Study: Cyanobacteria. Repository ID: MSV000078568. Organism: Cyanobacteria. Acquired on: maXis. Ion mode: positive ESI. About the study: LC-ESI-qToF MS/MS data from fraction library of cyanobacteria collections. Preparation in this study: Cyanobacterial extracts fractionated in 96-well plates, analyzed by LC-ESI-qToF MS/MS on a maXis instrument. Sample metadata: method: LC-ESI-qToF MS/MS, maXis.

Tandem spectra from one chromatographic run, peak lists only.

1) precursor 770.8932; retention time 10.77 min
| m/z | rel. int. |
|---|---|
| 226.952 | 100 |
| 362.927 | 52 |
| 498.900 | 31 |
| 634.885 | 29 |
| 566.894 | 22 |
| 430.924 | 17 |
| 767.528 | 15 |
| 499.904 | 13 |
| 683.442 | 13 |
| 315.112 | 12 |
| 430.970 | 11 |
| 703.857 | 11 |
| 129.992 | 11 |
| 227.956 | 11 |
| 210.131 | 11 |
| 347.912 | 10 |
| 429.158 | 10 |
| 334.175 | 10 |
| 441.268 | 9 |
| 398.854 | 9 |
| 178.111 | 9 |
| 504.959 | 9 |
| 332.976 | 9 |
| 376.881 | 9 |
| 655.387 | 8 |
| 447.309 | 8 |
| 750.823 | 8 |
| 244.952 | 8 |
| 331.126 | 8 |
| 228.956 | 8 |
| 567.898 | 8 |
| 575.383 | 8 |
| 714.478 | 8 |
| 294.935 | 7 |
| 531.533 | 7 |
| 227.842 | 7 |

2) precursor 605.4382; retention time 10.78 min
| m/z | rel. int. |
|---|---|
| 493.276 | 100 |
| 225.074 | 73 |
| 603.405 | 56 |
| 494.280 | 48 |
| 265.960 | 44 |
| 321.122 | 42 |
| 495.288 | 40 |
| 207.064 | 36 |
| 595.020 | 30 |
| 163.073 | 29 |
| 183.188 | 29 |
| 603.927 | 28 |
| 169.089 | 28 |
| 173.080 | 28 |
| 602.446 | 28 |
| 151.075 | 27 |
| 185.113 | 27 |
| 233.126 | 27 |
| 268.964 | 27 |
| 354.375 | 27 |
| 435.223 | 27 |
| 179.100 | 27 |
| 309.188 | 26 |
| 401.961 | 26 |
| 332.921 | 25 |
| 603.541 | 25 |
| 129.987 | 24 |
| 213.081 | 24 |
| 221.965 | 24 |
| 248.146 | 24 |
| 572.532 | 24 |
| 226.953 | 24 |
| 251.095 | 24 |
| 364.148 | 24 |
| 430.906 | 24 |
| 402.935 | 23 |

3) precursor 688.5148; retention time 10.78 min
| m/z | rel. int. |
|---|---|
| 251.091 | 100 |
| 233.082 | 73 |
| 269.104 | 57 |
| 205.083 | 56 |
| 628.467 | 54 |
| 631.422 | 51 |
| 686.452 | 46 |
| 187.076 | 42 |
| 685.440 | 42 |
| 325.162 | 37 |
| 519.297 | 35 |
| 571.390 | 32 |
| 271.081 | 30 |
| 516.329 | 30 |
| 629.464 | 29 |
| 459.268 | 29 |
| 416.274 | 27 |
| 158.964 | 25 |
| 226.947 | 24 |
| 244.140 | 24 |
| 244.174 | 24 |
| 456.855 | 24 |
| 249.109 | 23 |
| 404.204 | 23 |
| 139.076 | 22 |
| 405.848 | 22 |
| 281.002 | 22 |
| 590.867 | 22 |
| 217.144 | 21 |
| 403.138 | 21 |
| 326.167 | 21 |
| 252.096 | 20 |
| 367.906 | 20 |
| 420.214 | 20 |
| 347.189 | 20 |
| 415.191 | 20 |

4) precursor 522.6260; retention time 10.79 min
| m/z | rel. int. |
|---|---|
| 320.862 | 100 |
| 455.315 | 59 |
| 441.308 | 37 |
| 388.850 | 36 |
| 133.081 | 30 |
| 321.858 | 30 |
| 359.202 | 28 |
| 257.097 | 28 |
| 440.671 | 27 |
| 226.950 | 26 |
| 324.895 | 25 |
| 272.195 | 25 |
| 373.724 | 25 |
| 455.290 | 25 |
| 392.060 | 24 |
| 489.305 | 24 |
| 315.158 | 23 |
| 319.974 | 23 |
| 455.189 | 23 |
| 473.395 | 22 |
| 520.810 | 22 |
| 108.077 | 22 |
| 342.702 | 22 |
| 435.219 | 22 |
| 442.313 | 22 |
| 263.047 | 21 |
| 298.342 | 21 |
| 473.824 | 21 |
| 504.293 | 21 |
| 270.315 | 20 |
| 456.311 | 19 |
| 520.320 | 15 |

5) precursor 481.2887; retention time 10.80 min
| m/z | rel. int. |
|---|---|
| 441.295 | 100 |
| 442.298 | 31 |
| 443.302 | 11 |
| 478.512 | 8 |
| 444.279 | 8 |
| 479.324 | 7 |
| 479.236 | 7 |
| 312.943 | 7 |
| 316.173 | 7 |
| 279.979 | 6 |
| 280.092 | 6 |
| 299.305 | 6 |
| 412.826 | 6 |
| 451.173 | 6 |
| 107.965 | 6 |
| 345.904 | 6 |
| 141.163 | 6 |
| 246.044 | 5 |
| 254.287 | 5 |
| 410.992 | 5 |
| 210.117 | 5 |
| 444.091 | 5 |
| 398.183 | 5 |
| 173.074 | 5 |
| 410.347 | 5 |
| 475.298 | 5 |
| 478.280 | 5 |
| 149.020 | 5 |
| 331.108 | 5 |
| 343.893 | 5 |

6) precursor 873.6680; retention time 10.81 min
| m/z | rel. int. |
|---|---|
| 441.293 | 100 |
| 455.313 | 77 |
| 226.950 | 40 |
| 456.314 | 34 |
| 605.399 | 16 |
| 566.893 | 13 |
| 702.855 | 13 |
| 457.271 | 12 |
| 388.863 | 11 |
| 438.493 | 10 |
| 163.116 | 9 |
| 442.306 | 9 |
| 321.853 | 8 |
| 399.885 | 8 |
| 454.295 | 8 |
| 805.317 | 8 |
| 268.964 | 7 |
| 275.165 | 7 |
| 442.005 | 7 |
| 762.319 | 7 |
| 362.933 | 7 |
| 390.057 | 7 |
| 456.221 | 7 |
| 641.794 | 7 |
| 283.265 | 7 |
| 573.438 | 7 |
| 815.520 | 7 |
| 600.884 | 7 |
| 315.147 | 7 |
| 591.375 | 7 |
| 603.140 | 7 |
| 419.321 | 6 |
| 439.501 | 6 |
| 616.502 | 6 |
| 810.651 | 6 |
| 456.850 | 6 |

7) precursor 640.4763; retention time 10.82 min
| m/z | rel. int. |
|---|---|
| 226.951 | 100 |
| 283.264 | 77 |
| 158.967 | 74 |
| 638.468 | 54 |
| 570.317 | 48 |
| 115.117 | 39 |
| 519.811 | 37 |
| 406.037 | 36 |
| 233.178 | 34 |
| 471.086 | 33 |
| 637.379 | 33 |
| 177.111 | 32 |
| 362.930 | 32 |
| 387.291 | 32 |
| 559.898 | 32 |
| 586.382 | 32 |
| 507.323 | 31 |
| 601.221 | 31 |
| 133.080 | 30 |
| 255.233 | 30 |
| 282.312 | 30 |
| 312.290 | 30 |
| 637.563 | 30 |
| 129.987 | 29 |
| 553.372 | 29 |
| 637.474 | 29 |
| 638.540 | 29 |
| 379.908 | 28 |
| 430.910 | 28 |
| 265.961 | 28 |
| 638.400 | 28 |
| 159.967 | 27 |
| 301.199 | 27 |
| 636.958 | 27 |
| 364.931 | 26 |
| 437.876 | 26 |

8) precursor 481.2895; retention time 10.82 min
| m/z | rel. int. |
|---|---|
| 441.298 | 100 |
| 442.301 | 34 |
| 479.520 | 11 |
| 204.771 | 10 |
| 478.527 | 9 |
| 343.128 | 9 |
| 313.158 | 9 |
| 474.301 | 8 |
| 479.782 | 8 |
| 228.265 | 8 |
| 433.349 | 8 |
| 463.258 | 8 |
| 442.201 | 8 |
| 479.266 | 8 |
| 226.953 | 7 |
| 239.196 | 7 |
| 477.505 | 7 |
| 157.078 | 7 |
| 211.987 | 7 |
| 273.089 | 7 |
| 347.289 | 7 |
| 227.163 | 6 |
| 185.002 | 6 |
| 451.211 | 6 |
| 172.117 | 6 |
| 339.174 | 6 |
| 162.933 | 6 |
| 261.137 | 6 |
| 364.889 | 6 |
| 443.291 | 6 |
| 479.372 | 5 |

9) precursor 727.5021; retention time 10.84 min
| m/z | rel. int. |
|---|---|
| 226.949 | 100 |
| 725.408 | 64 |
| 685.428 | 61 |
| 687.452 | 53 |
| 320.866 | 52 |
| 660.809 | 48 |
| 447.023 | 46 |
| 686.432 | 46 |
| 392.939 | 45 |
| 258.103 | 43 |
| 301.219 | 43 |
| 640.459 | 40 |
| 307.151 | 39 |
| 213.113 | 39 |
| 643.348 | 38 |
| 694.433 | 38 |
| 522.828 | 36 |
| 724.695 | 36 |
| 150.133 | 35 |
| 478.841 | 35 |
| 594.234 | 35 |
| 691.237 | 35 |
| 466.841 | 34 |
| 279.087 | 34 |
| 294.935 | 34 |
| 595.394 | 34 |
| 654.934 | 34 |
| 725.526 | 34 |
| 214.117 | 33 |
| 282.897 | 33 |
| 252.879 | 32 |
| 293.901 | 32 |
| 347.341 | 32 |
| 655.591 | 32 |
| 455.219 | 31 |
| 456.844 | 31 |

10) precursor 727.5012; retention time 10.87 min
| m/z | rel. int. |
|---|---|
| 685.437 | 100 |
| 226.953 | 96 |
| 362.921 | 46 |
| 189.082 | 34 |
| 249.914 | 33 |
| 320.865 | 33 |
| 218.084 | 32 |
| 243.938 | 32 |
| 616.290 | 32 |
| 661.275 | 32 |
| 421.905 | 31 |
| 523.343 | 30 |
| 252.874 | 30 |
| 133.092 | 29 |
| 255.937 | 28 |
| 270.982 | 28 |
| 122.983 | 28 |
| 315.176 | 28 |
| 699.976 | 28 |
| 524.824 | 27 |
| 590.824 | 27 |
| 230.931 | 26 |
| 554.960 | 26 |
| 593.812 | 26 |
| 725.038 | 26 |
| 219.169 | 26 |
| 641.144 | 26 |
| 725.430 | 26 |
| 641.578 | 25 |
| 255.069 | 24 |
| 606.312 | 24 |
| 689.475 | 24 |
| 714.839 | 24 |
| 725.555 | 24 |
| 174.936 | 24 |
| 290.177 | 24 |

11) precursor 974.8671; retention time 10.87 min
| m/z | rel. int. |
|---|---|
| 226.951 | 100 |
| 702.867 | 29 |
| 362.923 | 21 |
| 703.910 | 15 |
| 441.293 | 15 |
| 838.840 | 13 |
| 395.840 | 12 |
| 163.113 | 12 |
| 242.935 | 12 |
| 470.927 | 12 |
| 772.911 | 12 |
| 232.980 | 12 |
| 558.430 | 11 |
| 315.165 | 11 |
| 504.986 | 11 |
| 708.882 | 11 |
| 826.680 | 11 |
| 498.898 | 11 |
| 811.505 | 11 |
| 418.217 | 10 |
| 857.331 | 10 |
| 430.871 | 10 |
| 158.963 | 10 |
| 345.918 | 10 |
| 446.813 | 10 |
| 566.892 | 10 |
| 568.901 | 9 |
| 571.176 | 9 |
| 906.827 | 9 |
| 421.280 | 9 |
| 457.323 | 9 |
| 604.955 | 9 |
| 665.473 | 9 |
| 770.777 | 9 |
| 542.810 | 9 |
| 701.520 | 9 |

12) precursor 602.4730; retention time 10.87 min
| m/z | rel. int. |
|---|---|
| 225.075 | 100 |
| 433.256 | 78 |
| 179.072 | 48 |
| 207.064 | 48 |
| 545.377 | 45 |
| 189.056 | 39 |
| 226.953 | 32 |
| 600.422 | 30 |
| 161.060 | 29 |
| 411.274 | 23 |
| 299.153 | 22 |
| 197.077 | 20 |
| 546.387 | 19 |
| 321.131 | 18 |
| 134.066 | 17 |
| 493.281 | 17 |
| 173.079 | 16 |
| 281.142 | 16 |
| 413.279 | 16 |
| 490.314 | 16 |
| 494.275 | 15 |
| 177.090 | 15 |
| 491.328 | 15 |
| 412.276 | 14 |
| 469.930 | 14 |
| 524.404 | 13 |
| 226.084 | 13 |
| 430.919 | 12 |
| 282.138 | 12 |
| 401.939 | 12 |
| 523.409 | 11 |
| 599.336 | 11 |
| 243.093 | 10 |
| 119.046 | 9 |
| 467.327 | 9 |
| 491.297 | 9 |
